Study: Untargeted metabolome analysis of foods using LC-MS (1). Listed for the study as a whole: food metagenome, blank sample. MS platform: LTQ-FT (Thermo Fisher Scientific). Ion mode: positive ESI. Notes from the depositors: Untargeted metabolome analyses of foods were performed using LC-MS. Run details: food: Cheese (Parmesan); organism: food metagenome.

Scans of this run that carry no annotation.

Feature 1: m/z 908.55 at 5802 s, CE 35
25-100%: m/z 787.33	891.33
0-25%: m/z 309.06	329.38	373.38	463.43	477.33	609.13	611.25	652.96	654.38	655.64	683.39	741.23	769.33	847.32	872.82	889.34

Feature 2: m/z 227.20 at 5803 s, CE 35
25-100%: m/z 210.08
0-25%: m/z 144.10	157.99	186.15	192.20

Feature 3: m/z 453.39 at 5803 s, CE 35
25-100%: m/z 227.08
0-25%: m/z 191.15	209.17	263.18	327.47	340.54	351.51	435.34	436.42

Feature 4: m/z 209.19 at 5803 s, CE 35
25-100%: m/z 191.12
0-25%: m/z 95.02	109.07	110.89	121.06	134.96	149.05

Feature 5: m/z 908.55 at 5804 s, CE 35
25-100%: m/z 478.33	656.26	787.71	891.90	892.59
0-25%: m/z 309.35	329.32	415.20	416.47	446.56	520.83	610.16	612.36	683.35	767.83	786.94	788.63	850.26

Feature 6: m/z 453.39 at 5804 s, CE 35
25-100%: m/z 227.09
0-25%: m/z 209.21	257.28	308.25	340.12	364.05	381.19	421.48	436.48

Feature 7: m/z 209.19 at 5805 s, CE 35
25-100%: m/z 191.18
0-25%: m/z 94.97	109.06	121.01	123.05	135.03	149.07

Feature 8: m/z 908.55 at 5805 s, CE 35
25-100%: m/z 788.44	892.28
0-25%: m/z 309.22	316.27	329.50	330.20	353.28	397.37	462.90	478.21	567.54	655.22	657.42	683.39	743.27	787.44	848.36	891.15

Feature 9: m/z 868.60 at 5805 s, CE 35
25-100%: m/z 851.32
0-25%: m/z 262.65	305.32	339.67	349.40	411.32	473.59	478.94	626.37	631.21	640.55	676.05	769.73	777.85	820.88	822.33	832.51	850.15

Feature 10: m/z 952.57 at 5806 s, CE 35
25-100%: m/z 831.36	935.46
0-25%: m/z 267.33	268.70	329.25	353.19	396.69	423.18	433.54	440.80	477.32	567.24	611.22	683.13	727.24	785.18	787.28	934.70

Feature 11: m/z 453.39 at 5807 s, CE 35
25-100%: m/z 227.11
0-25%: m/z 191.33	209.03	299.13	368.48	371.76	374.12	379.37	389.43	407.43	430.70	434.17	435.36	436.33	444.58

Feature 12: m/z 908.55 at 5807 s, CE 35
25-100%: m/z 788.29	892.35
0-25%: m/z 329.27	330.36	373.16	375.02	477.06	478.34	486.36	649.42	655.75	656.61	684.26	700.51	787.13	789.62	803.87	891.22

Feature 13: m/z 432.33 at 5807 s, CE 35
25-100%: m/z 327.26	397.47	414.70	415.32
0-25%: m/z 137.07	165.02	227.20	256.11	259.25	270.84	272.24	276.34	297.16	301.09	316.36	400.67	402.16	408.86

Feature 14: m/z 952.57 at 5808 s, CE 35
25-100%: m/z 831.36	935.44
0-25%: m/z 327.04	329.29	353.06	373.27	401.17	416.86	431.27	477.29	479.08	521.04	593.57	727.03	741.30	743.13	847.57	934.79

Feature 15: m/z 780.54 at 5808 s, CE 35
25-100%: m/z 762.67	763.51
0-25%: m/z 305.13	348.96	411.13	441.45	485.45	543.47	579.40	615.59	623.63	626.67	631.44	675.45	702.82	719.44	734.44	761.35

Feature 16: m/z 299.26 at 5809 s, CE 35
25-100%: m/z 282.24
0-25%: m/z 264.37

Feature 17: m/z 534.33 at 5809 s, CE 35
25-100%: m/z 328.96	402.94
0-25%: m/z 211.00	258.97	268.77	361.24	381.33	385.14	397.58	421.44	491.19	516.25

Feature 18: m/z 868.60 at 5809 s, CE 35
25-100%: m/z 850.94	851.55
0-25%: m/z 283.02	305.21	323.04	352.89	397.21	459.22	521.66	543.57	587.40	594.38	623.82	631.16	711.86	777.69	780.66	807.31

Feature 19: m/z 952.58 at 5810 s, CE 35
25-100%: m/z 831.29	935.31
0-25%: m/z 313.40	329.37	371.43	397.43	477.04	521.08	567.05	655.20	681.36	683.30	697.02	727.28	787.27	803.58	891.47	937.09

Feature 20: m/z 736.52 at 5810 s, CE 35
25-100%: m/z 719.34
0-25%: m/z 223.00	261.25	331.44	359.20	377.34	393.14	480.60	499.51	564.49	578.67	631.38	674.97	690.07	704.97	717.67	718.60

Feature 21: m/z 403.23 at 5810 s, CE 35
25-100%: m/z 328.89	329.95	358.38
0-25%: m/z 213.93	269.78	272.85	273.85	340.46	355.27	362.12	368.93	373.19	386.42

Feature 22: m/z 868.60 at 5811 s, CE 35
25-100%: m/z 851.43
0-25%: m/z 305.23	331.31	343.24	347.37	349.18	387.21	428.19	435.47	441.17	525.31	615.13	636.43	657.30	659.42	737.43	807.19	850.38

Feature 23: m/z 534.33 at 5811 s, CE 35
25-100%: m/z 328.97	403.00
0-25%: m/z 272.87	361.15	398.84	405.42	421.43	516.16

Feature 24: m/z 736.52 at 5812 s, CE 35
25-100%: m/z 719.25
0-25%: m/z 217.01	255.19	295.13	309.23	323.37	336.48	392.94	409.75	512.74	527.13	535.29	579.41	631.19	664.81	675.44

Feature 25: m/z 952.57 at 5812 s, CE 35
25-100%: m/z 831.33	832.40	935.27	936.35
0-25%: m/z 295.45	329.57	330.52	353.14	373.23	417.26	418.85	478.30	595.54	671.98	697.35	727.78	743.21	917.92

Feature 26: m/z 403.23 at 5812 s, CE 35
25-100%: m/z 329.10	330.05	358.37
0-25%: m/z 268.87	269.88	272.92	273.88	328.34	340.51	361.10	362.09	373.22	386.09

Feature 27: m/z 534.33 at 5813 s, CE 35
25-100%: m/z 328.84	402.99
0-25%: m/z 361.00	398.95	416.82	447.18	468.40	499.23	516.51

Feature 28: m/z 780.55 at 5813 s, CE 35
25-100%: m/z 702.66	762.64	763.47
0-25%: m/z 282.62	294.16	299.47	305.29	369.34	523.49	534.63	571.25	579.30	615.70	675.65	692.64	707.60	719.60	736.44

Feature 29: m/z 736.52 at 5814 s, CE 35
25-100%: m/z 719.31
0-25%: m/z 195.11	303.33	305.51	309.17	349.07	385.53	397.41	455.21	490.92	499.60	550.86	560.11	579.17	651.77	675.39

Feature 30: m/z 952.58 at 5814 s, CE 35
25-100%: m/z 831.59	832.46	935.42	936.37
0-25%: m/z 329.18	368.13	402.60	417.00	461.37	485.60	520.62	595.21	612.38	654.42	659.47	725.68	727.34	890.99
